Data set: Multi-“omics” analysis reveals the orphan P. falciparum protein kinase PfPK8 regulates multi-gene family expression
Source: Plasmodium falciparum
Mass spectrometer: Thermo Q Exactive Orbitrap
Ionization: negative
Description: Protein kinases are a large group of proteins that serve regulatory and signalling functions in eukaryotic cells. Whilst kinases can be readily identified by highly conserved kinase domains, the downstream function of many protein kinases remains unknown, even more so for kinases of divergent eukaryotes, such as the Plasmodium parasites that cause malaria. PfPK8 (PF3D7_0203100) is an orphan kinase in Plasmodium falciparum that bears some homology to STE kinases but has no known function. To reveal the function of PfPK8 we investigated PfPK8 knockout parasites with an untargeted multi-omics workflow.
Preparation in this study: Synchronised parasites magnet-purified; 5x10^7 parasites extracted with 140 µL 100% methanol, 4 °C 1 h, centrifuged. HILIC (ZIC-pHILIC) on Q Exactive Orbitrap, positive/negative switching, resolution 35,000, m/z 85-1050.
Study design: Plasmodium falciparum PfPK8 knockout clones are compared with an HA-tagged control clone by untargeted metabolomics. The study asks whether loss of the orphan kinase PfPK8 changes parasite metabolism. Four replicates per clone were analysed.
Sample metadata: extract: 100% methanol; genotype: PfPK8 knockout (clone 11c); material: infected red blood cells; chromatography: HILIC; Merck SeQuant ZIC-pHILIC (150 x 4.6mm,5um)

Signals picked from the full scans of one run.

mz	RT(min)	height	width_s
599.305	4.83	3.7e5	5
438.235	4.83	3.7e5	6
525.236	4.83	3.6e5	6
394.210	4.83	3.6e5	6
242.139	4.83	3.4e5	6
229.156	4.83	3.3e5	7
407.281	4.83	3.2e5	7
356.219	4.83	3.2e5	8
121.077	4.83	2.9e5	5
483.319	4.83	2.9e5	6
187.061	4.83	2.8e5	7
763.364	4.83	2.7e5	6
241.145	4.83	2.7e5	6
114.069	4.83	2.5e5	5
688.332	4.83	2.5e5	5
665.328	4.83	2.4e5	7
238.072	4.83	2.4e5	7
536.237	4.83	2.4e5	5
431.252	4.83	2.4e5	7
585.289	4.83	2.4e5	5
380.175	4.83	2.2e5	6
761.358	4.83	2.0e5	4
423.226	4.83	2.0e5	5
1096.475	4.83	2.0e5	6
464.303	4.83	1.9e5	5
228.124	4.83	1.8e5	7
577.773	4.83	1.8e5	3
716.305	4.83	1.7e5	4
666.341	4.83	1.7e5	5
282.122	4.83	1.6e5	7
357.203	4.83	1.6e5	7
459.247	4.83	1.6e5	4
157.051	4.83	1.5e5	11
660.280	4.83	1.4e5	6
171.066	4.83	1.4e5	6
285.171	4.83	1.4e5	5
271.155	4.83	1.3e5	4
470.226	4.83	1.3e5	5
509.748	4.83	1.2e5	5
575.293	4.83	1.2e5	5
329.172	4.83	1.2e5	5
467.324	4.83	1.2e5	7
311.131	4.83	1.1e5	4
386.230	4.83	1.1e5	6
343.662	4.83	1.1e5	6
310.129	4.83	1.1e5	5
410.697	4.83	1.0e5	7
584.237	4.83	1.0e5	6
344.035	4.83	1.0e5	7
230.139	4.83	1.0e5	6
273.134	4.83	1.0e5	6
113.024	4.83	1.0e5	12
723.504	4.83	1.0e5	8
175.098	4.83	9.9e4	5
337.331	4.83	9.5e4	7
445.699	4.84	4.9e5	8
892.407	4.84	4.0e5	7
440.252	4.84	3.8e5	7
241.156	4.84	3.2e5	10
143.072	4.84	3.1e5	11
424.221	4.84	2.8e5	6
145.051	4.84	2.4e5	10
715.468	4.84	2.3e5	7
417.200	4.84	1.7e5	13
484.302	4.84	1.6e5	5
306.077	4.84	1.4e5	7
334.152	4.84	1.4e5	6
127.077	4.84	1.3e5	8
426.235	4.84	1.3e5	5
469.278	4.84	1.2e5	8
544.264	4.84	1.0e5	5
199.061	4.84	7.5e4	5
255.135	4.84	7.3e4	7
524.359	4.84	7.2e4	5
369.251	4.86	3.3e5	9
143.035	4.86	1.1e5	15
504.218	4.86	1.0e5	4
335.159	4.86	9.6e4	7
369.189	4.86	8.5e4	5
215.140	4.86	7.5e4	9
249.123	4.86	7.2e4	3
87.045	4.89	1.6e5	39
446.703	4.89	1.1e5	7
227.140	4.89	9.9e4	25
257.151	4.90	5.8e5	20
226.164	4.90	1.6e5	63
152.072	4.90	8.4e4	16
90.953	4.90	6.3e4	4
149.082	4.90	6.0e4	4
405.227	4.90	5.6e4	8
241.057	4.92	7.8e4	52
112.993	4.94	1.9e5	14
769.561	4.94	5.6e4	6
359.125	4.94	5.4e4	15
190.054	4.95	2.9e5	18
164.035	4.95	2.7e5	100
835.603	4.95	1.7e5	64
647.618	4.95	8.7e4	20
803.566	4.95	6.0e4	12
713.496	4.97	2.6e5	138
297.244	4.97	6.4e4	6
158.082	4.98	7.1e4	22
205.607	4.98	5.4e4	17
201.124	5.00	1.3e5	16
100.985	5.00	8.7e4	12
167.038	5.00	6.7e4	6
147.030	5.00	6.4e4	8
897.608	5.00	5.6e4	15
412.220	5.01	1.6e5	19
165.019	5.01	1.5e5	61
90.953	5.01	6.9e4	63
413.197	5.01	5.4e4	12
401.183	5.01	5.4e4	9
283.207	5.05	8.3e4	11
375.189	5.05	7.0e4	16
283.231	5.06	1.1e5	13
820.409	5.06	7.4e4	40
231.135	5.06	6.0e4	9
308.125	5.08	3.7e5	20
832.602	5.08	9.7e4	4
144.067	5.09	1.8e5	99
778.566	5.09	9.3e4	16
173.046	5.09	8.8e4	29
800.548	5.09	6.2e4	9
112.997	5.11	1.1e5	8
703.513	5.11	7.8e4	48
255.269	5.11	7.3e4	13
453.211	5.11	5.4e4	6
797.536	5.13	5.9e4	13
701.510	5.13	5.6e4	16
99.009	5.14	8.9e4	13
101.061	5.17	1.1e5	17
208.096	5.17	5.5e4	6
267.146	5.19	9.5e4	21
243.135	5.19	9.3e4	26
841.545	5.19	6.2e4	23
778.568	5.22	9.1e4	31
357.089	5.22	7.5e4	18
727.524	5.22	6.1e4	6
830.594	5.23	7.2e4	17
445.085	5.23	6.8e4	21
778.562	5.26	1.1e5	9
851.614	5.28	7.6e4	26
112.975	5.30	1.2e5	10
1011.763	5.30	8.4e4	29
373.173	5.30	6.5e4	29
255.197	5.30	6.5e4	13
701.509	5.31	6.1e4	5
700.504	5.34	8.1e4	10
373.064	5.37	6.3e4	7
832.601	5.39	9.7e4	8
91.022	5.39	9.7e4	9
119.050	5.39	6.2e4	6
94.068	5.39	6.0e4	34
112.992	5.43	1.4e5	26
883.534	5.43	6.0e4	26
341.183	5.45	2.2e5	39
131.035	5.45	8.3e4	18
867.561	5.45	5.7e4	7
112.994	5.47	2.3e5	10
255.261	5.47	1.6e5	7
100.986	5.47	1.1e5	161
820.735	5.47	7.3e4	20
809.576	5.47	5.7e4	57
473.208	5.48	9.4e4	46
255.269	5.48	8.0e4	17
283.307	5.48	6.8e4	12
832.578	5.50	9.8e4	70
1009.747	5.50	5.5e4	11
314.079	5.51	7.4e4	34
187.109	5.54	1.2e5	61
138.056	5.59	1.1e5	39
255.197	5.59	8.6e4	26
255.205	5.60	1.4e5	37
255.255	5.60	9.9e4	25
751.549	5.62	8.4e4	77
824.589	5.64	5.4e4	6
778.571	5.65	9.2e4	39
700.497	5.70	9.4e4	30
341.147	5.73	1.3e5	40
392.761	5.73	6.3e4	13
283.306	5.73	6.2e4	13
281.265	5.74	6.6e4	54
206.163	5.76	9.2e4	89
437.168	5.76	6.8e4	36
98.967	5.82	7.0e4	18
112.994	5.84	2.0e5	19
219.176	5.84	1.5e5	174
254.249	5.84	8.1e4	59
258.135	5.85	1.2e5	54
213.124	5.87	7.9e4	46
255.210	5.90	7.1e4	13
835.606	5.92	1.5e5	14
383.177	5.92	1.1e5	40
382.173	5.96	5.0e5	45
217.119	5.96	2.3e5	48
112.977	5.98	1.7e5	14
112.994	6.03	2.2e5	7
218.103	6.03	7.2e4	37
832.601	6.07	7.3e4	5
